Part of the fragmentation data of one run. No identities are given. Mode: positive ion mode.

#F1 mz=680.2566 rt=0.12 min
365.1343: 999, 337.1038: 409, 366.1402: 108, 338.1048: 94, 367.1426: 46, 339.1127: 31, 510.9457: 27, 458.0754: 25, 575.0098: 25, 438.2864: 23, 530.3181: 21, 368.1511: 20, 463.9651: 18, 133.0346: 17, 243.1035: 16, 433.4841: 16, 533.8563: 16, 566.7967: 16, 587.0223: 16, 651.0096: 16, 567.0393: 15, 574.7130: 15, 336.9279: 14, 553.4419: 14, 409.0467: 13, 503.9918: 13, 550.9626: 13, 555.4279: 13

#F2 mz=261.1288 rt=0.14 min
169.0611: 999, 240.0442: 789, 105.0314: 763, 154.9303: 578, 124.0701: 526

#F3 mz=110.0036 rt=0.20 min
100.0186: 999, 82.0069: 973, 110.0026: 847, 86.9866: 791, 104.9975: 740, 96.9815: 201, 83.0097: 85, 87.9869: 72, 98.0065: 69, 97.9813: 65, 83.0578: 40, 88.9929: 36, 82.0333: 33, 88.0147: 29

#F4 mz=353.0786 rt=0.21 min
353.0834: 999, 272.0654: 448, 203.0491: 417, 264.0693: 174, 216.9457: 165, 248.9634: 159, 271.0483: 159, 234.9408: 149, 297.7283: 143, 189.0365: 134, 196.9785: 128, 265.0663: 128, 294.9365: 125, 200.0414: 121, 234.0701: 121, 250.0173: 121, 161.0259: 118, 211.0324: 115, 281.9704: 115, 316.9973: 115, 330.8868: 115, 170.9868: 112, 219.1679: 112, 145.0490: 109, 306.9226: 109, 158.0195: 106, 189.0102: 106, 219.0203: 106

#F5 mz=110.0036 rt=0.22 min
82.0069: 999, 110.0032: 846, 100.0188: 692, 86.9866: 662, 104.9981: 564, 96.9857: 368

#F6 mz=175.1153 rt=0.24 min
175.1153: 999, 159.0723: 361, 116.0646: 130, 113.0661: 54, 130.0921: 54, 160.0788: 44, 158.0893: 35, 164.0309: 24, 114.0501: 17, 157.1041: 17, 98.0551: 12, 133.0912: 11, 115.0814: 10, 147.0488: 8, 154.0458: 8, 112.0643: 8, 152.0314: 7, 115.9499: 7, 127.0191: 7, 138.0217: 7, 150.0291: 7, 165.0404: 7, 140.0492: 7, 151.0359: 7, 142.0328: 7, 156.0295: 7, 86.0287: 6, 107.0125: 6

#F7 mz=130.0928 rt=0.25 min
130.0928: 999, 112.0815: 723, 84.0385: 199, 113.0849: 28, 128.0148: 22, 90.0471: 14, 113.0136: 12, 119.0084: 12, 85.0223: 12, 85.0434: 10, 102.0372: 10, 112.9639: 10, 100.9873: 9, 86.0493: 8, 127.0363: 8

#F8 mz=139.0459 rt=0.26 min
139.0458: 999, 121.0346: 599, 93.0391: 14, 122.0381: 9, 128.0179: 8, 95.0555: 7, 94.0415: 6

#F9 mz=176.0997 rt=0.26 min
159.0728: 999, 176.0996: 370, 116.0657: 102, 113.0656: 89, 160.0763: 46, 158.0898: 45, 130.0931: 37, 115.0816: 34, 133.0922: 21, 117.0696: 13, 112.0705: 13, 155.0305: 11, 114.0528: 10

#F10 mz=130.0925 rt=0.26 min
130.0926: 999, 112.0809: 771, 84.0379: 630, 113.0850: 42, 84.0721: 35, 102.0487: 29, 97.0350: 25, 100.9974: 24, 114.0329: 24, 98.0078: 24, 119.0129: 22, 112.0481: 19, 110.0652: 17, 100.9853: 17, 85.0422: 15, 86.0264: 15

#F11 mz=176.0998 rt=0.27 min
159.0729: 999, 176.1007: 411, 113.0658: 106, 130.0928: 42, 116.0639: 40, 133.0947: 28, 115.0805: 25, 164.0301: 19, 158.0885: 19, 114.0480: 18, 160.0747: 18, 141.0602: 15, 128.0159: 13, 146.9892: 11, 156.0300: 11, 137.0245: 11, 112.0677: 10, 97.0229: 10

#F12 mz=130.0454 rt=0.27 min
130.0448: 999, 112.0810: 442, 84.0375: 385, 113.0831: 27, 84.0727: 25, 86.0535: 19, 88.0820: 15, 97.0196: 13, 98.0466: 12, 87.0375: 11

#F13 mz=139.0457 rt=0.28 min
139.0461: 999, 121.0349: 944, 110.0061: 16, 122.0409: 16, 107.0594: 15, 105.0116: 14, 111.0768: 14, 111.0507: 12, 93.0187: 11, 93.0402: 10

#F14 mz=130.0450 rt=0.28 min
130.0453: 999, 84.0380: 570, 112.0820: 430, 85.0200: 27, 113.0857: 26, 85.0404: 23, 86.0855: 16, 88.0719: 16, 128.0185: 15, 110.0077: 15, 125.9564: 13, 116.0569: 12, 100.9877: 11, 99.0724: 10, 111.0081: 10, 88.0356: 10, 86.0538: 9, 111.0848: 9

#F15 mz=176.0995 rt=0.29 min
159.0724: 999, 176.0994: 373, 116.0661: 80, 149.0148: 74, 165.0037: 72, 115.0804: 67, 158.0750: 64, 130.0899: 62, 155.0240: 60, 114.0101: 58, 87.0471: 55, 158.0884: 55, 126.0031: 53, 154.0182: 53, 133.0273: 50, 163.0246: 44, 116.0276: 42, 118.0489: 41, 134.0813: 41, 159.0462: 41, 112.0802: 39, 113.0799: 39, 145.0451: 39, 158.0384: 37, 118.9978: 32, 84.0390: 30, 98.9693: 28

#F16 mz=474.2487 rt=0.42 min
132.0967: 999, 163.0747: 380, 86.0907: 244, 314.9941: 45, 133.0970: 44, 268.1025: 42, 133.1098: 41, 264.0519: 37, 105.0279: 36, 472.2039: 34, 348.9111: 32, 396.0468: 32, 302.1255: 30, 133.0553: 29, 203.0960: 29, 212.0736: 29, 408.1118: 29, 138.0447: 27, 175.0518: 27, 262.0968: 27, 283.0298: 27, 287.0793: 27, 323.0417: 27, 263.0888: 24, 331.0693: 24, 339.1088: 24, 414.0903: 24, 215.0739: 23

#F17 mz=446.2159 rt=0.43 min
132.0975: 999, 86.0905: 202, 149.0542: 130, 133.1018: 98, 152.0518: 23, 233.0713: 21, 134.0405: 17, 326.9720: 14, 392.4174: 14, 269.0799: 14, 337.1087: 14, 133.0554: 13, 397.3026: 13, 132.8824: 12, 105.0265: 12, 331.0028: 12, 157.0841: 11, 131.0750: 11, 173.0731: 11, 346.0706: 11

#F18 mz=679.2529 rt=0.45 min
365.1338: 999, 337.1077: 324, 366.1375: 137, 367.1557: 82, 158.9005: 71, 438.9026: 68, 257.0330: 66, 165.0861: 62, 319.0214: 62, 338.1178: 60, 408.9624: 60, 314.0117: 57, 325.1190: 57, 339.1037: 57, 425.0935: 55, 335.1077: 53, 460.8571: 53, 381.9640: 51, 152.0532: 46, 576.9697: 42, 197.0729: 40, 367.1088: 40, 407.0977: 37, 451.0273: 37, 403.0392: 35, 418.9410: 35

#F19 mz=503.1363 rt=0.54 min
503.1371: 999, 341.0835: 694, 287.9623: 137, 337.1060: 121, 500.1202: 111, 365.1000: 99, 188.1393: 95, 365.1399: 95, 436.1344: 89, 309.0579: 83, 244.0791: 76, 158.9134: 73, 187.0703: 73, 167.0457: 70, 222.0712: 70, 270.1083: 70, 203.8722: 67, 239.1006: 67, 265.0605: 67, 314.0610: 67, 456.1625: 67, 483.2365: 67, 221.0621: 64, 394.1471: 64, 404.1175: 64, 159.0756: 60, 188.1269: 57, 314.1201: 57

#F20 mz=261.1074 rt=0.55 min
261.1075: 999, 213.9667: 113, 190.1440: 96, 164.9030: 93, 130.0464: 90, 189.0437: 90, 140.0602: 86, 249.0437: 83, 187.0348: 80, 228.0921: 80, 85.0232: 76, 197.0412: 76, 205.0290: 76, 198.0630: 73, 119.0661: 70, 202.1499: 70, 215.1466: 70, 244.1140: 70, 245.0267: 70, 128.1054: 66, 171.0678: 66, 224.0648: 66, 237.0290: 63, 243.0773: 56, 215.9701: 53

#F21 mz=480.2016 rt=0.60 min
166.0824: 999, 120.0759: 276, 167.0868: 145, 149.0548: 45, 166.0439: 37, 283.0650: 31, 337.1043: 24, 85.0202: 24, 178.9916: 23, 233.0763: 22, 354.0917: 19, 256.8767: 18, 337.0818: 18, 350.6929: 17, 80.0384: 16, 348.9120: 16, 166.0052: 16, 284.1691: 16, 245.0502: 15, 463.0978: 15, 206.0463: 14, 278.9792: 14, 313.0535: 14, 337.1419: 13, 255.0254: 12, 302.9440: 12, 320.0164: 12, 214.9862: 12

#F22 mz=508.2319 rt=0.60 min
166.0823: 999, 120.0754: 742, 337.1031: 337, 167.0841: 248, 149.0538: 183, 430.1606: 118, 321.9646: 95, 483.1190: 89, 399.0959: 80, 259.0827: 74, 488.1609: 74, 209.0995: 71, 227.0875: 71, 248.1267: 71, 505.1392: 68, 326.0766: 65, 366.0335: 65, 234.9862: 62, 371.0946: 62, 245.0800: 59, 335.0697: 59, 403.9993: 59, 419.0887: 59, 269.0675: 56, 338.1062: 56, 409.1627: 56, 194.0818: 53, 198.0412: 53

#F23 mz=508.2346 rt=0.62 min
166.0825: 999, 120.0738: 256, 337.1069: 190, 167.0844: 165, 163.0733: 138, 365.1339: 121, 149.0581: 74, 243.0119: 67, 338.1163: 50, 486.7337: 49, 339.0880: 47, 121.0800: 45, 299.0378: 44, 353.1018: 44, 341.1671: 42, 321.0281: 40, 325.2068: 40, 408.9070: 39, 422.9571: 39, 321.2069: 37, 306.9994: 35, 323.1342: 35, 411.0406: 35, 488.1765: 35, 164.0732: 34, 221.1187: 34, 253.1126: 34, 278.0559: 34

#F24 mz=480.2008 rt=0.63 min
166.0835: 999, 120.0758: 227, 167.0856: 107, 149.0560: 33, 131.0443: 19, 121.0778: 14, 337.1046: 14, 168.0983: 14, 416.1977: 13, 273.0959: 12, 163.0729: 12, 278.1581: 12, 391.0967: 12, 463.0789: 12, 403.1691: 12, 301.1350: 11, 159.0573: 11, 301.0742: 11, 150.0592: 10, 357.1969: 10, 397.1189: 10

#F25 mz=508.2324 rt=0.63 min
166.0828: 999, 120.0762: 338, 167.0862: 176, 337.1001: 155, 163.0727: 130, 338.1030: 94, 164.0752: 89, 235.0912: 72, 121.0788: 70, 233.0811: 64, 345.0278: 57, 325.0862: 55, 460.2412: 51, 125.0537: 49, 276.9892: 45, 246.0764: 42, 308.9931: 42, 407.0110: 42, 462.1593: 42, 141.0358: 38, 296.1155: 38, 365.1420: 38, 384.0728: 36, 163.0522: 32, 192.0999: 32, 201.0034: 32, 345.0741: 32, 261.0240: 30

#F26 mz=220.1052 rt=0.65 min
176.1160: 999, 177.1207: 144, 175.0857: 124, 220.1084: 124, 173.1283: 108, 190.9575: 62, 96.0574: 56, 127.1056: 51, 170.9973: 49, 141.0516: 47, 95.0553: 41, 157.0888: 39, 103.0360: 36, 144.9954: 36, 213.0746: 33, 193.1559: 31, 197.0051: 31

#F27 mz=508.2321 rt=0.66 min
166.0834: 999, 120.0813: 282, 337.1060: 192, 121.0802: 110, 167.0856: 95, 149.0575: 85, 115.0315: 82, 289.0346: 80, 302.0176: 80, 488.1861: 80, 325.0808: 77, 311.0127: 60, 168.0856: 57, 276.9319: 57, 365.1591: 57, 365.0213: 55, 383.1770: 55, 187.7818: 52, 465.9154: 50, 271.0762: 47, 394.0461: 47, 433.0341: 47, 328.0554: 45, 405.1670: 45, 219.0584: 42, 225.0436: 42, 302.9323: 42, 329.0073: 42

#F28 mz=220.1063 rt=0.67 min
176.1152: 999, 220.1077: 388, 173.1258: 139, 177.1124: 122, 154.9374: 77, 95.0544: 71, 105.0275: 68, 175.9927: 66, 136.9205: 64, 132.0961: 61, 149.0950: 52, 155.1980: 52, 204.0488: 52, 117.0497: 48, 136.8883: 48, 144.0599: 45, 192.9580: 45, 86.0913: 44, 141.0533: 39, 193.0190: 39, 206.0681: 39, 207.0473: 39, 156.8805: 37, 87.0502: 35, 164.9236: 35, 173.0814: 35, 175.0940: 34, 173.9815: 32

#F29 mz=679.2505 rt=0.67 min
365.1372: 999, 337.1074: 313, 366.1337: 226, 338.1035: 170, 367.1450: 54, 196.0786: 52, 336.9890: 51, 365.2370: 45, 388.0193: 43, 375.9089: 42, 263.0775: 39, 415.0811: 39, 200.8900: 37, 383.9622: 33, 406.9096: 33, 465.9451: 33, 608.5792: 33, 365.0088: 31, 560.9287: 31, 500.1050: 30, 355.0382: 28, 323.1835: 27, 167.0613: 25, 366.0732: 25, 390.8138: 25, 408.0884: 25, 456.1051: 25, 524.0957: 25

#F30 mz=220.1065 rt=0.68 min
176.1145: 999, 220.1060: 270, 177.1219: 118, 132.0969: 68, 95.0540: 67, 132.0777: 66, 154.9316: 63, 94.0619: 61, 136.9217: 55, 173.1229: 48, 143.0099: 41, 117.0205: 40, 166.0715: 34, 141.0141: 33, 204.0524: 33, 156.9317: 29, 174.0726: 29, 175.0552: 29, 83.0542: 28, 173.0977: 24, 185.0721: 24, 210.9192: 24, 213.9667: 24, 138.9245: 23, 175.0803: 21, 177.9431: 21, 216.0190: 21, 215.9545: 20

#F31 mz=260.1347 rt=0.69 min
191.0119: 999, 130.0679: 967, 163.0273: 967, 157.1117: 935, 147.0377: 903, 98.9789: 870, 164.9903: 870, 218.0259: 838, 197.0497: 774, 158.9917: 677, 137.0919: 645, 158.1127: 645, 214.0388: 548

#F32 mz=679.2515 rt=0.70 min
365.1359: 999, 337.1059: 557, 366.1388: 304, 338.1080: 126, 482.0504: 45, 521.8193: 37, 170.0252: 36, 496.8337: 36, 366.2383: 34, 404.8341: 33, 607.9705: 33, 367.1444: 32, 482.9064: 32, 595.5284: 32, 225.0678: 30, 569.1649: 28, 456.1540: 26, 623.9760: 26, 215.0157: 25, 439.2341: 25, 529.9446: 25, 337.0460: 24, 363.4115: 24, 670.8055: 24, 475.3372: 22, 328.1362: 21, 499.8603: 21

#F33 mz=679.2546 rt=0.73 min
365.1351: 999, 337.1026: 416, 366.1397: 241, 338.1107: 134, 366.0965: 33, 414.9961: 32, 349.1697: 28, 352.4247: 27, 384.9121: 27, 495.4923: 27, 365.0452: 26, 463.1253: 26, 498.8645: 25, 660.7141: 25, 338.7985: 23, 367.1698: 23, 661.2350: 22, 233.9796: 20, 316.1277: 20, 449.9975: 20, 481.9357: 20, 550.9206: 20, 585.8143: 20, 207.0102: 19, 316.0069: 19, 371.0044: 19, 469.0720: 19, 255.0106: 18

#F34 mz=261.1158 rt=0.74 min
168.1018: 999, 119.0806: 950, 192.0852: 877, 252.0758: 853, 163.0320: 828, 215.0588: 780, 153.0498: 731, 200.1234: 731, 191.1483: 706, 244.1327: 682, 214.1431: 560, 142.9407: 536, 242.1063: 512, 251.0698: 512, 127.0708: 487, 225.1126: 487, 233.0801: 487, 136.9087: 463, 165.0887: 463, 216.1193: 463, 221.0688: 439

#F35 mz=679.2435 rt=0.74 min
365.1334: 999, 337.1031: 505, 366.1391: 173, 338.1035: 141, 367.1394: 75, 366.0936: 60, 352.8413: 52, 627.7374: 48, 521.9642: 40, 549.0037: 39, 363.6758: 35, 503.5532: 35, 176.0906: 33, 558.8546: 33, 197.9912: 31, 365.1966: 30, 370.9206: 30, 382.8886: 30, 407.1656: 30, 516.9009: 30, 544.9518: 29, 623.0607: 29, 367.8973: 27, 677.3515: 27, 163.0523: 26, 235.0518: 26, 314.1097: 26, 339.1079: 24

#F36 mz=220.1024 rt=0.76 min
176.1146: 999, 177.1206: 143, 173.1252: 99, 190.9495: 94, 128.1014: 89, 210.9685: 84, 213.9671: 84, 181.0310: 76, 175.0800: 69, 185.0894: 62, 183.1357: 59, 209.1258: 59, 97.0995: 57, 202.1254: 57, 147.0372: 52, 111.0362: 49, 215.9527: 49, 105.0260: 47, 141.0940: 47, 149.1034: 47, 188.0953: 47, 83.0548: 44, 201.1216: 44, 136.9189: 42, 154.9417: 42, 214.9715: 42, 106.0318: 39, 197.0120: 39

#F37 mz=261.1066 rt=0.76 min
261.1100: 999, 257.9435: 89, 128.0956: 84, 183.0615: 76, 248.9435: 73, 177.1582: 67, 191.0321: 67, 234.0991: 62, 154.9271: 59, 197.1292: 57, 209.1501: 57, 245.0891: 57, 242.1422: 51, 168.0673: 49, 198.0165: 46, 85.0163: 43, 243.0543: 43

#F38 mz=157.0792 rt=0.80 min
157.0792: 999, 99.0380: 153, 110.0493: 65, 106.9839: 62, 95.0802: 53, 84.0764: 51, 97.0245: 51, 122.0995: 44

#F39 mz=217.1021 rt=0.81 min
217.1017: 999, 213.9689: 213, 111.9998: 93, 183.1011: 91, 105.0286: 88, 136.9152: 88, 197.0167: 88, 195.0513: 77, 128.9407: 59, 95.0427: 56, 132.0960: 53, 199.1038: 51, 178.9984: 45

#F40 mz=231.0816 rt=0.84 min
231.0777: 999, 105.0275: 325, 220.0314: 238, 214.0787: 214, 215.0244: 206, 131.9448: 190, 207.1381: 190, 177.0836: 182, 209.0517: 166, 113.9604: 159, 161.9965: 135, 167.0283: 127, 225.0035: 127

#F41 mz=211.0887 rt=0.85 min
149.0554: 999, 211.0919: 428, 105.0255: 343, 150.0621: 235, 89.0576: 89, 133.0727: 64, 157.0123: 62, 167.0706: 62, 171.9374: 62, 188.9939: 53, 113.0538: 50, 196.9831: 50, 138.0632: 48, 190.0552: 43, 199.0572: 43, 123.0411: 41, 195.0981: 41, 152.0161: 39, 165.0922: 37, 186.9607: 37

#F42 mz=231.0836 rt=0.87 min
231.0842: 999, 85.0947: 240, 214.1418: 212, 169.1290: 167, 189.9191: 162, 128.9476: 156, 197.0089: 140, 160.9816: 134, 196.0578: 134, 213.0974: 123, 105.0298: 117, 141.1039: 117, 153.0928: 117, 144.9961: 112, 81.0710: 106, 192.9989: 106, 210.8838: 106, 188.1147: 95, 203.1405: 95, 106.0307: 89, 229.1499: 89

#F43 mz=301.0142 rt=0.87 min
221.0547: 999, 186.0888: 170, 219.0410: 170, 185.0818: 107, 145.0435: 90, 204.0337: 90, 149.0608: 85, 162.0670: 80, 285.0663: 75, 273.0858: 70, 151.0319: 65, 254.0836: 65, 222.0569: 63, 235.1090: 61, 224.0651: 58, 237.9461: 58, 238.1437: 58, 265.1541: 58, 299.1386: 56, 153.0481: 51, 177.0847: 49, 223.0455: 49, 231.0824: 49, 241.1069: 49, 239.1223: 46, 151.0668: 44, 151.1081: 41, 241.0736: 41

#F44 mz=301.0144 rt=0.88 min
221.0558: 999, 222.0599: 261, 186.0873: 208, 223.0553: 162, 301.0119: 139, 185.0784: 63, 202.1065: 54, 219.0392: 33, 226.0596: 32, 146.0672: 31, 282.1228: 31, 281.1249: 30, 83.0805: 29, 154.0240: 28, 282.0897: 28, 137.0176: 27, 225.0734: 27, 199.0251: 26, 273.0764: 25, 299.0332: 25, 299.0885: 25, 246.0361: 23, 246.1303: 23, 283.0796: 23, 204.0363: 22, 206.0287: 22, 299.1790: 22, 215.0760: 21

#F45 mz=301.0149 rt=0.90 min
221.0569: 999, 222.0625: 196, 186.0860: 181, 301.0144: 115, 185.0796: 112, 223.0537: 106, 204.0299: 35, 163.0662: 27, 202.1030: 23, 81.0631: 21, 249.1422: 21, 285.0938: 21, 107.0665: 20, 282.1450: 20, 273.0621: 19, 199.0693: 18, 275.1988: 18, 206.0287: 16, 211.9505: 16, 223.1543: 16, 225.0709: 16, 252.0101: 16, 120.0498: 16, 157.0819: 16, 299.1390: 16, 219.0251: 15, 268.0903: 15, 143.0328: 14

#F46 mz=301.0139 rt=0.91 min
221.0562: 999, 223.0533: 310, 301.0170: 161, 222.0587: 142, 186.0897: 114, 185.0797: 72, 187.0892: 44, 202.1090: 28, 224.0565: 27, 123.0359: 23, 201.1444: 20, 146.8872: 18, 193.0468: 16, 248.8813: 16, 202.0744: 15, 205.0297: 15, 299.0410: 15, 124.0904: 15, 184.1102: 15, 262.0827: 15, 85.0585: 13, 186.0672: 13, 281.1169: 13, 129.0867: 12, 154.0353: 12, 165.0506: 12, 204.0407: 11, 230.9584: 11

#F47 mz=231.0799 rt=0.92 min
188.1169: 999, 168.0127: 672, 196.9935: 581, 229.0948: 545, 169.0210: 526, 105.0278: 490, 214.1164: 472, 191.0272: 400, 149.9819: 363, 174.9686: 363, 177.0505: 363, 142.9651: 327, 99.0328: 309

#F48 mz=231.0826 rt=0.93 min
231.0807: 999, 221.0576: 213, 105.0397: 199, 131.9678: 160, 188.1366: 160, 135.1023: 136, 151.1478: 136, 136.9225: 131, 197.9918: 126, 212.0434: 92, 215.0224: 92, 184.0558: 87, 152.0682: 82, 153.0533: 82, 97.9893: 78

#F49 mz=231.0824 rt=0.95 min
188.1108: 999, 95.0614: 878, 197.0660: 847, 157.9667: 817, 211.0676: 787, 160.9862: 666, 85.0335: 636, 105.0262: 636, 218.0708: 636, 208.0298: 605, 222.0612: 484

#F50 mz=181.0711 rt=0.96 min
181.0682: 999, 158.0240: 141, 161.0621: 135, 151.0722: 114, 157.9687: 99, 155.0978: 96, 157.0187: 93, 159.9648: 90, 135.0736: 75, 85.0595: 69, 106.0319: 66, 159.0784: 66, 138.0616: 57, 156.9919: 54, 173.0461: 51

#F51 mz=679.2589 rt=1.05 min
365.1345: 999, 337.1045: 721, 366.1389: 225, 338.1080: 93, 213.1559: 45, 345.0390: 42, 208.1028: 37, 487.0728: 35, 581.0847: 35, 356.9926: 34, 407.0171: 34, 456.9385: 34, 491.0380: 34, 339.0521: 32, 222.8741: 30, 340.3115: 30, 586.3276: 28, 589.0688: 28, 149.0467: 27, 183.0784: 27, 432.7847: 27, 497.1094: 27, 656.6459: 27, 462.8445: 24, 243.1021: 22, 524.8236: 22, 622.0656: 22

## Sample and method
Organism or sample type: Homo sapiens
Mass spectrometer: maXis
Material: skin
Clinical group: healthy
Title: DrugMetabolism
Keywords: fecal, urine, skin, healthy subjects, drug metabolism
